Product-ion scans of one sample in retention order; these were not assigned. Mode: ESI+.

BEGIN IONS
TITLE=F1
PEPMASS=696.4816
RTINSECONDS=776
696.475 43
694.974 999
525.350 41
496.329 41
END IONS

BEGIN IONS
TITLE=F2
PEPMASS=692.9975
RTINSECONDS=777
679.464 337
670.954 311
670.459 450
641.938 371
641.434 580
612.915 454
612.412 645
583.896 430
583.392 710
554.874 382
554.372 810
525.852 466
525.352 868
496.832 494
496.329 869
487.324 309
473.983 420
467.813 470
467.308 763
454.965 391
447.293 360
438.788 456
438.290 934
435.286 460
416.273 442
415.941 411
409.767 420
409.268 999
389.249 334
380.748 327
380.247 531
377.243 331
371.241 385
351.224 410
117.091 303
END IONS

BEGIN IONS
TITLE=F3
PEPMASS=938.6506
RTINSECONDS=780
938.652 999
920.629 30
920.308 81
919.973 199
919.641 311
919.302 330
918.975 248
853.601 33
795.547 29
737.499 25
699.469 20
695.737 23
695.227 46
670.949 23
670.450 25
641.932 41
641.434 66
612.914 29
612.416 31
583.892 34
583.392 21
554.872 28
554.371 55
525.849 36
525.354 44
496.828 30
496.332 52
467.805 32
467.306 66
447.293 31
438.788 25
438.284 36
409.267 43
380.249 21
157.125 24
115.078 29
END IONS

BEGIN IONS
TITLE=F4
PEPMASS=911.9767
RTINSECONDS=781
853.587 321
795.544 239
737.503 213
728.496 251
699.978 266
699.474 297
670.958 315
670.457 462
641.936 332
641.434 493
612.913 365
612.415 664
583.894 469
583.393 820
554.874 440
554.371 912
525.852 519
525.350 946
505.335 268
496.832 430
496.330 872
467.811 450
467.309 999
447.292 347
438.791 393
438.289 810
409.767 260
409.267 824
389.251 239
380.246 487
351.225 267
233.176 217
186.123 364
175.133 329
157.122 255
117.091 444
END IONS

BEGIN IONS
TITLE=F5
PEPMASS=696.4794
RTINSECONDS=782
696.478 41
694.974 999
612.412 40
554.374 42
496.330 44
467.309 45
END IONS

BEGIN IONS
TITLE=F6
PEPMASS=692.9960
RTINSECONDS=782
679.459 338
670.956 378
670.457 331
641.938 369
641.436 518
612.916 486
612.416 709
583.896 521
583.391 910
554.872 588
554.373 999
525.853 570
525.349 909
505.338 377
496.833 568
496.329 920
493.327 276
474.315 310
473.982 384
467.812 415
467.311 822
454.969 327
447.296 288
438.786 367
438.288 781
435.285 583
429.281 292
416.270 374
415.938 286
409.770 408
409.267 797
389.251 425
380.747 297
380.245 738
371.242 309
351.226 360
END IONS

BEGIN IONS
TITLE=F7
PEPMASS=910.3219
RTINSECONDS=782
853.584 328
795.544 226
737.502 208
728.496 220
699.977 223
699.475 322
670.960 275
670.454 342
641.933 264
641.435 501
612.915 384
612.413 644
583.896 445
583.392 706
554.875 477
554.372 799
525.854 467
525.352 903
505.333 195
496.832 469
496.330 869
467.811 423
467.309 800
447.295 296
438.789 291
438.289 999
409.266 661
380.245 398
233.174 249
186.124 420
175.133 360
157.121 232
157.106 215
117.091 403
115.076 200
99.081 203
END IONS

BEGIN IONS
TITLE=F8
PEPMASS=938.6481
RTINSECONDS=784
938.649 999
920.643 30
920.331 23
919.968 77
919.637 154
919.305 229
918.965 169
853.585 22
795.540 28
737.501 24
699.984 23
699.470 22
641.936 29
641.442 26
621.419 25
612.917 32
612.411 44
583.889 26
583.391 40
554.876 38
554.369 62
545.365 20
525.839 32
525.354 33
496.334 68
467.813 30
467.308 51
447.292 19
438.287 52
409.267 51
389.255 25
351.221 19
244.168 20
206.141 21
157.105 19
99.083 28
END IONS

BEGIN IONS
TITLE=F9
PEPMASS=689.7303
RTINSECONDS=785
679.456 290
641.435 340
612.914 327
612.413 395
583.895 399
583.390 625
563.380 357
554.874 408
554.373 608
525.854 517
525.351 810
505.333 324
496.834 420
496.329 751
487.324 323
473.978 372
467.811 475
467.310 759
454.969 320
447.294 496
438.791 380
438.289 840
435.287 512
429.283 310
416.275 392
415.939 447
409.770 384
409.268 999
389.253 412
380.749 360
380.244 760
377.245 325
371.242 327
351.226 415
186.124 293
117.091 377
END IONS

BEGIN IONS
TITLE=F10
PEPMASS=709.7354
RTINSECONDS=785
709.736 999
706.853 22
699.481 23
695.972 44
695.725 70
695.476 140
695.222 204
694.974 121
670.955 26
641.939 23
641.439 33
613.409 19
612.920 27
612.414 39
583.901 32
583.387 48
554.371 61
525.857 33
525.351 60
505.342 20
496.827 25
496.327 48
493.659 27
474.312 31
473.984 23
467.812 22
467.312 26
447.286 37
439.287 19
438.288 50
415.939 24
409.265 77
389.258 29
380.251 42
186.124 31
157.122 28
END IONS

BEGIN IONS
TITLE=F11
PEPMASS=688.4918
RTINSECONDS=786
679.457 275
641.434 506
612.920 382
612.413 536
583.895 405
583.390 630
554.876 420
554.372 652
525.852 293
525.353 506
505.336 309
496.830 340
496.331 700
493.328 353
473.983 369
468.313 265
467.810 393
467.309 639
454.968 437
447.292 582
438.788 437
438.288 791
435.284 578
416.275 328
415.937 457
409.765 348
409.267 999
396.928 312
389.253 545
380.748 324
380.246 880
377.243 293
371.242 320
351.226 540
313.199 375
186.124 405
END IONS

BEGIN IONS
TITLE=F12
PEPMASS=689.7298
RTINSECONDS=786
679.459 263
670.454 257
641.439 402
612.916 322
612.410 421
583.895 399
583.392 471
554.873 396
554.372 631
545.366 252
525.852 387
525.351 570
505.334 315
496.829 349
496.330 699
493.328 261
487.326 325
473.984 381
467.809 319
467.308 760
454.970 396
447.293 399
438.791 437
438.288 791
435.286 428
429.281 263
415.935 377
409.771 367
409.267 999
389.252 331
380.248 656
377.246 264
371.241 264
351.225 367
313.199 352
117.091 286
END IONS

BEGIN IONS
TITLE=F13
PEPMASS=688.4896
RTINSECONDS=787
670.454 299
641.938 282
641.440 352
612.915 264
612.411 513
583.895 392
583.394 536
563.372 322
554.874 470
554.372 578
545.369 293
525.852 468
525.351 570
512.674 284
505.342 316
496.834 460
496.331 716
474.315 294
473.983 588
467.312 777
454.968 482
447.291 606
438.792 385
438.289 999
435.287 572
416.273 303
415.941 622
409.769 443
409.267 744
396.927 290
389.252 387
380.249 691
351.227 348
186.124 430
157.103 362
117.091 440
END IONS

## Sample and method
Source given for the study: food fermentation metagenome
Mass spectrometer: maXis
Study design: Untargeted metabolomics survey of fermented liquids, beverages and infant formulas from the Global FoodOmics project, extracted with ethanol. The runs cover many different food types with no treatment design; blanks and standard mixes are included.
Preparation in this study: Standard ethanol extraction; C18 reversed-phase UHPLC, Bruker maXis Impact QTOF, positive polarity LC-MS/MS.
Food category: beverage_nondairy_fermented_tea_unflavored
Extract: ethanol
Method: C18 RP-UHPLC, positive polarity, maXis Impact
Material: kombucha, homemade
Dataset: GFOP - Food - Plate18 fermentedLQ
